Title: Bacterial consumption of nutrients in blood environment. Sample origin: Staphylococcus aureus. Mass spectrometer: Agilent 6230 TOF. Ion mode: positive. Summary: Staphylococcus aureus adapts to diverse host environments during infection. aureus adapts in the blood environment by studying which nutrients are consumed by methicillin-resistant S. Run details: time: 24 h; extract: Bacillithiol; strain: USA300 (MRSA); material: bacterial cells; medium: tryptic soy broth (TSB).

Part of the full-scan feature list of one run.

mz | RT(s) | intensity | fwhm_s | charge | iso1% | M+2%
537.399 | 305 | 2.7e4 | 61 | - | - | -
192.176 | 305 | 1.2e4 | 27 | - | - | -
322.196 | 305 | 1.1e4 | 28 | - | - | -
381.256 | 305 | 8.0e3 | 37 | - | - | -
377.212 | 305 | 6.9e3 | 36 | - | - | -
394.238 | 305 | 6.5e3 | 11 | - | - | -
435.207 | 306 | 2.4e4 | 150 | - | - | -
309.139 | 306 | 9.4e3 | 10 | - | - | -
326.155 | 306 | 8.8e3 | 10 | - | - | -
316.231 | 306 | 7.1e3 | 61 | - | - | -
365.197 | 306 | 6.7e3 | 7 | - | - | -
327.208 | 306 | 6.4e3 | 16 | - | - | -
588.557 | 306 | 6.3e3 | 56 | - | - | -
450.185 | 306 | 6.3e3 | 4 | - | - | -
257.175 | 307 | 1.6e4 | 112 | - | - | -
257.118 | 307 | 1.4e4 | 10 | - | - | -
321.177 | 307 | 1.1e4 | 16 | - | - | -
437.243 | 307 | 1.1e4 | 46 | - | - | -
399.253 | 307 | 8.5e3 | 28 | - | - | -
325.233 | 307 | 7.5e3 | 16 | - | - | -
419.164 | 307 | 7.0e3 | 4 | - | - | -
190.050 | 308 | 4.4e4 | 65 | 1 | 10 | -
138.054 | 308 | 3.9e4 | 111 | - | - | -
104.107 | 308 | 1.7e4 | 82 | - | - | -
210.113 | 308 | 1.7e4 | 13 | - | - | -
193.099 | 308 | 1.1e4 | 67 | - | - | -
430.169 | 308 | 1.1e4 | 54 | - | - | -
211.114 | 308 | 9.3e3 | 8 | - | - | -
130.091 | 308 | 6.0e3 | 27 | - | - | -
232.086 | 309 | 4.9e4 | 9 | 1 | 14 | -
325.096 | 309 | 1.5e4 | 6 | - | - | -
331.213 | 309 | 7.5e3 | 25 | - | - | -
458.380 | 309 | 6.1e3 | 16 | - | - | -
397.219 | 309 | 5.8e3 | 21 | - | - | -
142.092 | 310 | 1.3e4 | 54 | - | - | -
263.186 | 310 | 1.2e4 | 9 | - | - | -
148.125 | 310 | 8.5e3 | 11 | - | - | -
191.144 | 310 | 7.5e3 | 7 | - | - | -
198.124 | 311 | 1.5e4 | 111 | - | - | -
273.173 | 311 | 9.2e3 | 127 | - | - | -
99.041 | 311 | 8.7e3 | 105 | - | - | -
418.265 | 311 | 8.6e3 | 23 | - | - | -
222.121 | 311 | 8.2e3 | 4 | - | - | -
244.213 | 311 | 7.2e3 | 14 | - | - | -
199.133 | 311 | 7.2e3 | 29 | - | - | -
196.101 | 312 | 1.1e4 | 103 | - | - | -
184.088 | 312 | 7.5e3 | 5 | - | - | -
220.100 | 312 | 6.4e3 | 15 | - | - | -
232.210 | 312 | 6.4e3 | 13 | - | - | -
559.523 | 313 | 4.1e4 | 62 | 1 | 42 | -
569.316 | 313 | 9.6e3 | 14 | - | - | -
401.213 | 313 | 7.9e3 | 21 | - | - | -
203.158 | 313 | 7.1e3 | 12 | - | - | -
332.222 | 313 | 5.9e3 | 12 | - | - | -
330.208 | 314 | 2.0e4 | 15 | - | - | -
116.117 | 314 | 9.9e3 | 16 | - | - | -
178.127 | 314 | 9.6e3 | 9 | - | - | -
436.212 | 314 | 7.8e3 | 20 | - | - | -
403.210 | 314 | 7.3e3 | 56 | - | - | -
339.214 | 315 | 2.8e4 | 8 | - | - | -
1073.716 | 315 | 1.9e4 | 7 | 1 | 63 | -
561.237 | 315 | 1.9e4 | 176 | - | - | -
318.305 | 315 | 1.0e4 | 8 | - | - | -
178.155 | 315 | 7.5e3 | 13 | - | - | -
562.248 | 315 | 6.6e3 | 64 | - | - | -
488.370 | 315 | 6.2e3 | 16 | - | - | -
453.230 | 316 | 4.6e4 | 9 | 1 | 23 | 10
247.133 | 316 | 3.9e4 | 7 | - | - | -
97.020 | 316 | 1.6e4 | 81 | - | - | -
769.304 | 316 | 6.2e3 | 16 | - | - | -
494.208 | 316 | 6.2e3 | 10 | - | - | -
183.189 | 317 | 1.8e4 | 11 | - | - | -
246.248 | 317 | 1.8e4 | 8 | - | - | -
503.258 | 317 | 1.2e4 | 6 | - | - | -
388.997 | 317 | 1.1e4 | 7 | - | - | -
578.393 | 317 | 6.6e3 | 249 | - | - | -
502.301 | 317 | 6.4e3 | 6 | - | - | -
348.165 | 318 | 3.8e4 | 6 | - | - | -
226.149 | 318 | 1.7e4 | 8 | - | - | -
490.222 | 318 | 1.7e4 | 64 | - | - | -
447.173 | 318 | 1.6e4 | 34 | - | - | -
496.117 | 318 | 1.2e4 | 4 | - | - | -
210.056 | 318 | 1.1e4 | 6 | - | - | -
331.040 | 318 | 1.0e4 | 8 | - | - | -
387.318 | 318 | 6.2e3 | 4 | - | - | -
679.442 | 318 | 6.2e3 | 8 | - | - | -
367.015 | 318 | 6.1e3 | 6 | - | - | -
467.268 | 318 | 5.8e3 | 7 | - | - | -
302.125 | 318 | 5.8e3 | 17 | - | - | -
168.103 | 319 | 2.2e4 | 86 | - | - | -
488.211 | 319 | 1.4e4 | 7 | - | - | -
212.134 | 319 | 1.3e4 | 16 | - | - | -
514.224 | 319 | 1.1e4 | 7 | - | - | -
451.310 | 319 | 7.4e3 | 93 | - | - | -
476.303 | 319 | 7.3e3 | 7 | - | - | -
218.196 | 320 | 3.5e4 | 8 | 1 | 18 | -
481.273 | 320 | 3.5e4 | 6 | - | - | -
189.141 | 320 | 1.7e4 | 10 | - | - | -
639.077 | 320 | 1.5e4 | 7 | - | - | -
925.132 | 320 | 9.1e3 | 4 | - | - | -
565.374 | 320 | 7.6e3 | 11 | - | - | -
310.064 | 320 | 7.0e3 | 5 | - | - | -
497.249 | 320 | 6.5e3 | 10 | - | - | -
859.187 | 321 | 3.4e4 | 4 | 1 | 34 | -
595.114 | 321 | 3.1e4 | 7 | 1 | 25 | -
182.193 | 321 | 2.3e4 | 13 | - | - | -
881.169 | 321 | 2.3e4 | 5 | - | - | -
482.279 | 321 | 2.1e4 | 10 | - | - | -
617.096 | 321 | 1.8e4 | 7 | - | - | -
903.150 | 321 | 1.3e4 | 5 | - | - | -
157.172 | 321 | 1.3e4 | 12 | - | - | -
344.240 | 321 | 8.1e3 | 10 | - | - | -
595.378 | 321 | 8.0e3 | 10 | - | - | -
264.247 | 321 | 7.6e3 | 4 | - | - | -
493.023 | 322 | 2.7e4 | 8 | - | - | -
483.274 | 322 | 8.3e3 | 12 | - | - | -
57.070 | 322 | 8.1e3 | 41 | - | - | -
258.043 | 322 | 8.0e3 | 96 | - | - | -
240.129 | 323 | 4.5e4 | 6 | - | - | -
180.062 | 323 | 4.4e4 | 5 | - | - | -
219.117 | 323 | 3.4e4 | 5 | - | - | -
464.075 | 323 | 2.7e4 | 5 | - | - | -
195.119 | 323 | 2.4e4 | 17 | - | - | -
442.094 | 323 | 2.4e4 | 5 | - | - | -
478.295 | 323 | 2.2e4 | 6 | - | - | -
486.057 | 323 | 2.0e4 | 5 | - | - | -
185.109 | 323 | 1.1e4 | 7 | - | - | -
260.264 | 323 | 1.0e4 | 6 | - | - | -
295.294 | 323 | 9.6e3 | 4 | - | - | -
496.308 | 323 | 9.4e3 | 5 | - | - | -
794.095 | 323 | 9.3e3 | 4 | - | - | -
397.225 | 323 | 9.0e3 | 43 | - | - | -
165.058 | 323 | 8.9e3 | 4 | - | - | -
116.120 | 323 | 8.4e3 | 7 | - | - | -
394.240 | 323 | 7.9e3 | 8 | - | - | -
247.104 | 323 | 7.9e3 | 5 | - | - | -
508.039 | 323 | 7.2e3 | 4 | - | - | -
269.148 | 323 | 7.1e3 | 5 | - | - | -
665.429 | 323 | 7.0e3 | 43 | - | - | -
556.284 | 323 | 6.8e3 | 52 | - | - | -
596.383 | 323 | 6.8e3 | 6 | - | - | -
211.114 | 324 | 3.4e4 | 6 | - | - | -
218.110 | 324 | 2.4e4 | 8 | - | - | -
359.268 | 324 | 2.1e4 | 6 | - | - | -
362.262 | 324 | 1.9e4 | 5 | - | - | -
792.606 | 324 | 1.1e4 | 5 | 1 | 60 | -
588.457 | 324 | 1.1e4 | 4 | - | - | -
184.094 | 324 | 1.1e4 | 6 | - | - | -
160.099 | 324 | 9.2e3 | 25 | - | - | -
418.257 | 324 | 8.7e3 | 5 | - | - | -
245.190 | 324 | 6.6e3 | 9 | - | - | -
540.330 | 324 | 6.5e3 | 7 | - | - | -
279.219 | 324 | 6.4e3 | 5 | - | - | -
736.542 | 324 | 6.3e3 | 7 | - | - | -
388.250 | 325 | 4.6e4 | 7 | 1 | 31 | -
226.221 | 325 | 2.4e4 | 6 | - | - | -
204.177 | 325 | 1.8e4 | 5 | - | - | -
184.174 | 325 | 1.1e4 | 15 | - | - | -
218.215 | 326 | 2.0e4 | 5 | - | - | -
334.247 | 326 | 1.7e4 | 6 | - | - | -
842.052 | 326 | 8.8e3 | 4 | - | - | -
232.180 | 326 | 7.7e3 | 12 | - | - | -
745.346 | 326 | 7.5e3 | 8 | - | - | -
868.625 | 326 | 7.2e3 | 4 | - | - | -
171.113 | 326 | 6.9e3 | 4 | - | - | -
546.406 | 326 | 6.7e3 | 6 | - | - | -
178.147 | 327 | 4.7e4 | 7 | - | - | -
480.238 | 327 | 3.7e4 | 9 | - | - | -
532.017 | 327 | 3.2e4 | 7 | - | - | -
794.550 | 327 | 3.1e4 | 5 | 1 | 61 | -
590.404 | 327 | 3.1e4 | 6 | 1 | 42 | -
492.269 | 327 | 2.9e4 | 7 | 1 | 31 | -
219.041 | 327 | 2.9e4 | 9 | - | - | -
170.157 | 327 | 2.8e4 | 9 | - | - | -
231.175 | 327 | 2.5e4 | 6 | - | - | -
598.328 | 327 | 2.4e4 | 7 | 1 | 39 | -
341.230 | 327 | 2.4e4 | 8 | - | - | -
498.250 | 327 | 2.4e4 | 8 | - | - | -
553.999 | 327 | 2.3e4 | 7 | - | - | -
370.220 | 327 | 2.2e4 | 8 | - | - | -
537.541 | 327 | 1.8e4 | 9 | 1 | 40 | -
646.510 | 327 | 1.8e4 | 5 | - | - | -
665.054 | 327 | 1.7e4 | 6 | - | - | -
236.056 | 327 | 1.7e4 | 9 | - | - | -
327.215 | 327 | 1.7e4 | 6 | - | - | -
349.144 | 327 | 1.6e4 | 5 | 1 | 36 | -
709.017 | 327 | 1.6e4 | 6 | - | - | -
214.158 | 327 | 1.5e4 | 6 | - | - | -
398.217 | 327 | 1.4e4 | 5 | - | - | -
365.182 | 327 | 1.3e4 | 17 | - | - | -
742.562 | 327 | 1.2e4 | 4 | - | - | -
565.568 | 327 | 1.2e4 | 5 | - | - | -
322.191 | 327 | 1.1e4 | 33 | - | - | -
515.447 | 327 | 1.1e4 | 4 | - | - | -
654.064 | 327 | 1.0e4 | 4 | - | - | -
576.556 | 327 | 1.0e4 | 4 | - | - | -
544.318 | 327 | 9.9e3 | 6 | - | - | -
620.307 | 327 | 8.9e3 | 4 | - | - | -
282.136 | 327 | 8.3e3 | 6 | - | - | -
342.238 | 327 | 8.3e3 | 4 | - | - | -
